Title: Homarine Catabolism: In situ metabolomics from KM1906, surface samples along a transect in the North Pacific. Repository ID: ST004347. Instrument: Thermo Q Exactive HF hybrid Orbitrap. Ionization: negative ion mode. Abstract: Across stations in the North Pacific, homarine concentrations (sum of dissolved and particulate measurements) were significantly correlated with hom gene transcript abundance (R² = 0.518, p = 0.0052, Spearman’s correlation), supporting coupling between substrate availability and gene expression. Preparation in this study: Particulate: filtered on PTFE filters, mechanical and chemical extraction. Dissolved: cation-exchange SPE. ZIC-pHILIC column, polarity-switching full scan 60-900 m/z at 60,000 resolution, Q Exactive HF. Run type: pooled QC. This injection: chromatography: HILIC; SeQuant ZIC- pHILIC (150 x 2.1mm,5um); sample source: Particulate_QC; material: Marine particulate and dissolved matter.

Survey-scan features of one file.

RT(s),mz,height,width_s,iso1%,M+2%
5,85.998,9.3e6,3,-,-
5,96.959,5.2e6,4,-,-
6,61.987,2.2e7,8,-,-
6,80.964,2.1e6,8,-,-
13,106.040,2.8e6,5,-,-
13,107.035,5.6e5,5,-,-
27,194.905,5.1e5,63,-,-
28,135.944,1.9e6,28,-,-
30,106.040,2.1e6,4,5,-
35,61.987,4.1e6,27,-,-
38,87.044,5.1e5,26,-,-
40,95.979,9.0e5,12,-,-
46,214.081,5.6e5,7,-,-
49,96.976,6.2e5,21,-,-
52,135.944,2.0e6,178,-,-
53,95.979,8.7e5,9,-,-
57,96.976,5.3e5,4,-,-
61,95.979,8.0e5,5,-,-
63,61.987,3.3e6,5,-,-
66,96.976,6.2e5,10,-,-
68,95.979,8.7e5,14,-,-
74,61.987,3.5e6,11,-,-
76,83.024,6.1e5,6,-,-
79,96.976,6.6e5,16,-,-
79,87.044,5.1e5,41,-,-
80,61.987,3.6e6,14,-,-
82,95.979,9.5e5,14,-,-
84,298.943,5.1e6,6,4,4
84,106.040,1.1e6,6,5,-
85,137.940,8.0e5,329,-,-
87,251.096,6.3e5,6,15,-
89,247.170,6.1e5,7,17,-
90,293.176,7.8e5,9,22,-
92,289.181,6.9e5,8,21,-
92,199.170,6.5e5,10,14,-
94,333.207,7.3e5,10,21,-
94,95.979,9.6e5,6,-,-
94,194.043,6.3e5,7,-,-
95,171.138,1.5e6,9,11,-
95,311.187,4.9e5,8,22,-
96,209.095,4.8e5,6,-,-
97,173.118,5.2e5,9,-,-
98,157.123,4.9e6,8,10,-
99,61.987,3.3e6,9,-,-
99,214.080,6.4e5,79,-,-
99,109.040,4.9e5,5,-,-
99,221.082,4.4e5,7,-,-
101,214.081,5.8e5,16,-,-
102,143.107,2.8e6,9,9,-
103,96.976,6.5e5,23,-,-
103,183.102,5.4e5,7,-,-
106,243.172,8.0e5,9,10,-
108,61.987,3.4e6,5,-,-
110,106.040,3.2e6,4,4,-
110,109.040,5.9e5,5,-,-
110,107.035,5.6e5,4,-,-
110,91.029,4.4e5,4,-,-
110,129.091,1.0e6,7,8,-
111,207.012,2.1e6,8,12,5
111,242.176,6.8e5,8,13,-
112,171.102,5.8e5,14,-,-
114,95.979,9.5e5,20,-,-
115,61.987,3.6e6,11,-,-
116,229.156,8.0e5,11,14,-
116,96.976,6.6e5,15,-,-
118,95.979,1.0e6,8,-,-
119,199.007,7.0e5,6,-,-
121,180.033,6.5e5,5,-,-
123,115.075,3.5e6,5,7,-
123,106.040,3.6e6,6,-,-
123,171.011,9.6e5,7,9,-
123,107.035,6.3e5,6,-,-
123,109.040,5.7e5,7,-,-
123,91.029,4.7e5,7,-,-
125,83.024,1.1e6,7,-,-
129,131.070,6.8e5,6,-,-
130,61.987,3.3e6,9,-,-
130,139.006,4.6e5,7,-,-
132,96.976,6.6e5,14,-,-
132,173.118,4.5e5,8,-,-
134,95.979,9.4e5,20,-,-
134,169.008,8.3e5,5,-,-
135,91.021,1.5e7,5,2,3
135,74.990,1.7e6,5,-,-
136,237.124,9.9e5,6,16,-
136,93.000,5.5e5,5,-,-
137,101.060,3.5e6,4,4,-
137,201.124,2.2e6,5,10,-
137,235.109,6.2e5,5,-,-
137,159.102,4.6e5,3,-,-
137,261.135,4.5e5,3,-,-
138,209.045,2.5e6,4,-,-
138,121.028,1.5e6,5,6,-
138,357.062,8.0e5,5,23,-
138,231.135,6.6e5,5,-,-
138,178.027,5.5e5,3,-,-
140,61.987,3.4e6,7,-,-
140,74.993,6.1e5,26,-,-
142,172.957,2.0e6,118,-,-
142,166.054,1.7e6,512,-,-
142,154.946,7.7e5,119,-,-
144,106.040,1.8e6,4,-,-
144,107.035,4.8e5,6,-,-
144,109.040,4.5e5,5,-,-
146,61.987,3.4e6,7,-,-
149,96.976,5.9e5,11,-,-
150,96.959,8.7e5,8,-,-
153,124.990,1.6e6,15,-,-
154,96.976,6.3e5,5,-,-
158,95.979,1.1e6,20,-,-
158,96.976,6.6e5,5,-,-
158,210.059,5.7e5,22,-,-
159,106.040,1.5e6,5,-,-
159,214.080,5.7e5,36,-,-
161,61.017,5.7e5,7,-,-
162,87.044,5.5e5,79,-,-
165,124.990,1.1e6,6,-,-
166,61.987,3.5e6,15,-,-
167,87.044,5.5e5,15,-,-
169,83.024,5.8e5,7,-,-
171,125.035,1.1e6,16,-,-
172,96.976,6.5e5,13,-,-
173,61.017,4.8e5,11,-,-
174,95.979,1.1e6,27,-,-
176,214.081,5.1e5,8,-,-
179,61.987,3.3e6,7,-,-
180,129.060,6.2e6,20,6,-
182,106.040,2.0e6,5,-,-
182,109.040,4.8e5,4,-,-
183,61.987,3.5e6,4,-,-
184,133.991,7.1e5,21,-,-
184,196.910,6.6e5,16,-,-
185,283.264,2.0e6,434,24,-
187,61.987,3.3e6,7,-,-
187,87.044,6.2e5,14,-,-
190,106.040,1.7e6,6,-,-
192,96.976,7.5e5,15,-,-
199,95.979,1.1e6,37,-,-
199,87.044,6.0e5,65,-,-
200,106.040,1.2e6,4,-,-
200,83.024,7.9e5,4,-,-
202,96.976,6.1e5,4,-,-
202,85.028,5.0e5,38,-,-
207,106.040,2.0e6,4,-,-
207,83.024,9.2e5,4,-,-
208,96.976,6.6e5,11,-,-
212,110.975,9.8e5,7,-,-
215,110.975,1.0e6,12,-,-
216,61.987,3.4e6,12,-,-
216,134.046,8.8e5,26,6,-
216,249.977,4.7e5,474,-,-
218,82.953,5.0e5,15,-,-
220,186.006,7.4e5,23,-,-
221,106.040,1.9e6,3,-,-
222,135.944,1.8e6,155,-,-
223,61.987,3.4e6,6,-,-
223,214.080,5.5e5,279,-,-
225,106.040,3.0e6,4,-,-
225,83.024,1.0e6,4,-,-
225,107.035,6.0e5,4,-,-
225,109.040,5.4e5,4,-,-
226,248.973,1.8e7,555,-,-
226,96.976,6.9e5,62,-,-
227,255.233,2.3e6,451,-,-
228,61.987,3.5e6,6,-,-
230,95.979,1.0e6,4,-,-
233,106.040,3.4e6,4,-,-
233,107.035,5.5e5,4,-,-
233,109.040,5.3e5,4,-,-
233,82.040,4.9e5,5,-,-
235,95.979,9.7e5,8,-,-
237,61.987,3.4e6,4,-,-
237,106.040,2.4e6,4,-,-
237,107.035,4.4e5,4,-,-
243,95.979,1.1e6,10,-,-
246,61.987,3.3e6,10,-,-
252,73.028,5.1e5,162,-,-
253,95.979,9.9e5,16,-,-
256,62.984,1.0e6,5,-,-
259,106.040,1.6e6,5,-,-
260,126.904,9.6e6,23,-,-
261,87.044,5.0e5,36,-,-
264,214.081,4.9e5,28,-,-
266,106.040,2.7e6,4,-,-
267,71.013,4.3e6,49,-,-
267,61.017,5.9e5,7,-,-
268,61.987,1.7e7,29,-,-
268,95.979,1.0e6,31,-,-
268,139.031,4.6e5,8,-,-
271,62.984,4.3e6,25,-,-
274,115.075,5.0e5,292,-,-
278,139.031,6.8e5,22,13,-
280,235.953,4.5e5,55,-,-
283,80.964,6.0e5,66,-,-
284,134.046,6.2e6,32,-,-
284,214.081,5.0e5,6,-,-
288,106.040,1.4e6,5,-,-
288,83.024,7.4e5,5,-,-
288,96.976,7.1e5,17,-,-
295,179.087,2.8e6,38,-,-
299,87.044,4.5e5,168,-,-
304,164.071,8.2e5,35,-,-
310,61.987,2.9e6,9,-,-
314,89.023,6.4e5,11,-,-
315,346.924,5.2e5,25,-,-
321,71.013,6.4e5,9,-,-
322,106.040,1.1e6,4,-,-
322,83.024,5.4e5,7,-,-
323,89.023,8.5e5,10,-,-
327,94.979,2.5e7,521,1,-
327,61.987,2.7e6,6,-,-
327,89.023,7.5e5,14,-,-
328,268.946,8.5e5,39,-,-
334,61.987,2.8e6,7,-,-
334,79.956,4.4e5,45,-,-
335,136.039,5.9e5,9,10,-
337,106.040,8.9e5,5,-,-
338,61.987,2.8e6,6,-,-
340,139.058,7.9e5,25,9,-
344,172.007,8.9e5,20,8,-
348,339.050,4.4e5,22,16,-
349,61.987,3.0e6,12,-,-
350,111.019,9.3e5,11,-,-
351,214.081,4.5e5,29,-,-
351,152.001,4.5e5,56,-,-
354,106.040,1.4e6,7,-,-
354,111.019,1.0e6,6,-,-
354,83.024,7.9e5,12,-,-
358,214.081,4.7e5,7,-,-
359,61.987,3.0e6,8,-,-
359,80.964,7.7e5,192,-,-
360,111.019,8.9e5,11,-,-
363,61.987,2.9e6,5,-,-
370,61.987,2.9e6,11,-,-
370,89.023,6.8e5,42,-,-
370,214.081,5.2e5,11,-,-
378,61.017,4.9e5,10,-,-
382,89.023,6.0e5,8,-,-
384,135.944,8.3e5,6,-,-
385,61.987,3.1e6,15,-,-
386,76.969,3.1e6,528,-,-
386,172.957,2.5e6,54,-,-
386,96.976,7.2e5,92,-,-
386,232.924,4.5e5,39,-,-
392,154.946,1.0e6,54,-,-
393,74.993,4.5e5,39,-,-
393,135.030,4.8e5,22,-,-
398,83.024,6.6e5,13,-,-
399,128.034,7.1e5,6,-,-
399,74.993,5.5e5,12,-,-
400,214.081,4.7e5,10,16,-
402,376.934,7.0e5,47,18,-
404,226.083,4.4e5,18,-,-
405,124.990,2.4e7,47,3,5
405,130.086,1.3e6,24,-,-
406,61.987,2.8e6,5,-,-
410,96.976,7.2e5,8,-,-
411,61.987,2.7e6,6,-,-
412,79.956,5.7e5,47,-,-
413,128.034,4.5e6,20,6,-
414,96.976,7.1e5,15,-,-
416,74.993,7.3e5,12,-,-
418,95.979,1.1e6,128,-,-
420,106.040,2.2e6,4,-,-
420,107.035,4.8e5,4,-,-
420,109.040,4.6e5,4,-,-
422,214.081,4.8e5,17,-,-
426,61.987,2.9e6,13,-,-
426,95.979,1.1e6,6,-,-
426,74.993,8.2e5,10,-,-
427,139.016,5.7e5,19,-,-
430,96.976,7.3e5,8,-,-
430,125.994,5.5e5,28,-,-
430,298.957,9.6e5,45,-,-
430,74.993,9.3e5,6,-,-
431,61.987,2.7e6,7,-,-
433,95.979,1.1e6,52,-,-
433,106.980,5.5e5,45,-,-
436,74.993,8.9e5,4,-,-
437,61.987,2.6e6,4,-,-
438,126.986,9.1e5,8,-,-
440,96.976,7.4e5,9,-,-
440,128.034,1.3e6,24,-,-
441,61.987,2.2e6,17,-,-
442,140.918,6.9e5,5,-,-
448,74.993,1.1e6,19,-,-
448,96.976,7.5e5,10,-,-
450,178.071,8.1e5,16,7,-
451,116.071,8.5e5,16,-,-
452,61.017,5.1e5,8,-,-
460,106.040,1.5e6,11,-,-
460,83.024,5.5e5,15,-,-
460,266.090,8.9e5,17,12,-
461,96.976,6.9e5,7,-,-
463,214.081,4.9e5,28,-,-
465,267.074,9.5e5,20,-,-
466,74.993,1.2e6,11,-,-
466,128.034,1.1e6,5,-,-
469,96.976,7.8e5,18,-,-
470,61.996,7.6e5,531,-,-
470,74.993,1.2e6,5,-,-
476,74.993,1.3e6,5,-,-
476,106.040,8.7e5,5,-,-
477,61.987,1.3e6,16,-,-
478,266.734,1.7e6,32,-,-
478,263.739,5.6e5,28,-,-
479,61.995,7.7e6,541,-,-
479,62.996,6.1e6,540,-,-
480,80.916,7.9e7,60,-,-
480,78.918,6.6e7,60,-,-
481,262.739,3.9e6,33,-,-
481,128.034,1.5e6,33,-,-
481,214.080,5.4e5,59,-,-
481,260.741,1.3e6,31,-,-
481,265.737,5.8e5,30,-,-
484,96.976,8.0e5,26,-,-
484,61.017,5.8e5,9,-,-
484,136.039,4.5e5,15,-,-
485,140.918,5.4e6,58,-,-
485,264.737,4.1e6,32,-,-
487,180.841,6.3e5,49,-,-
488,142.916,5.5e6,59,-,-
488,61.987,1.3e6,13,-,-
488,83.024,6.3e5,7,-,-
489,106.040,1.6e6,9,-,-
489,302.683,5.2e5,67,-,-
489,214.081,5.2e5,13,-,-
491,74.993,1.5e6,14,-,-
491,304.680,8.3e5,69,-,-
493,178.843,5.5e5,52,-,-
494,306.678,6.0e5,67,-,-
494,242.078,5.1e5,13,15,-
499,74.993,1.5e6,19,-,-
500,106.040,2.1e6,8,-,-
500,253.884,5.2e5,83,-,-
500,107.035,4.8e5,5,-,-
501,254.882,4.5e6,89,-,-
501,90.970,7.8e5,75,-,-
502,61.987,1.3e6,10,-,-
502,330.862,1.2e6,81,18,-
504,332.859,1.3e6,82,17,12
504,255.881,4.7e5,85,-,-
505,252.884,4.4e6,88,-,-
506,150.041,2.9e6,14,5,-
506,153.039,1.7e6,14,-,-
509,96.976,5.7e5,22,-,-
510,61.987,1.1e6,5,-,-
510,134.894,4.8e5,6,-,-
514,96.969,9.5e5,9,-,-
517,184.822,8.8e5,55,-,-
519,182.824,1.7e6,82,-,-
523,134.894,9.7e5,64,-,-
524,180.826,1.1e6,53,-,-
524,160.842,7.1e5,41,-,-
524,218.896,5.5e5,41,-,-
527,262.739,1.1e6,16,18,110
527,266.734,4.8e5,18,-,-
528,151.025,1.3e6,27,8,-
528,95.979,6.5e5,9,-,-
529,129.892,5.9e5,6,-,-
530,218.789,1.8e6,20,-,-
530,155.910,1.5e6,41,-,-
530,220.786,1.4e6,20,-,-
530,98.966,9.1e5,18,-,-
530,216.791,7.6e5,20,16,-
530,174.838,3.5e6,27,11,-
530,157.907,1.3e6,40,-,-
530,61.987,1.1e6,14,-,-
530,92.927,6.7e5,13,-,-
530,374.869,6.0e5,28,-,-
532,96.976,4.6e5,34,-,-
536,376.866,5.8e5,34,-,-
537,172.841,2.1e6,28,13,-
537,176.836,1.9e6,28,-,-
538,74.993,6.9e5,8,-,-
540,106.040,2.0e6,8,-,-
540,83.024,4.7e5,9,-,-
542,92.927,8.9e5,12,-,-
544,129.892,1.3e6,16,-,-
544,244.083,4.8e5,26,15,-
547,92.927,1.1e6,5,-,-
549,208.934,4.7e6,46,-,-
549,172.957,5.5e5,66,-,-
550,210.931,1.9e6,44,-,-
550,286.912,1.3e6,46,-,-
550,232.924,7.3e5,74,-,-
550,209.934,5.0e5,41,-,-
551,312.909,1.4e6,64,-,-
551,288.909,5.3e5,50,-,-
552,131.889,1.6e6,20,-,-
552,133.886,5.1e5,20,-,-
553,92.959,5.3e5,45,-,-
554,61.987,1.0e6,9,-,-
555,330.919,2.0e6,68,-,-
555,282.084,5.0e5,15,13,-
556,112.922,9.7e5,28,-,-
556,133.886,5.6e5,5,-,-
556,246.057,4.6e5,84,-,-
557,314.905,6.4e5,64,-,-
562,129.892,1.8e6,30,-,-
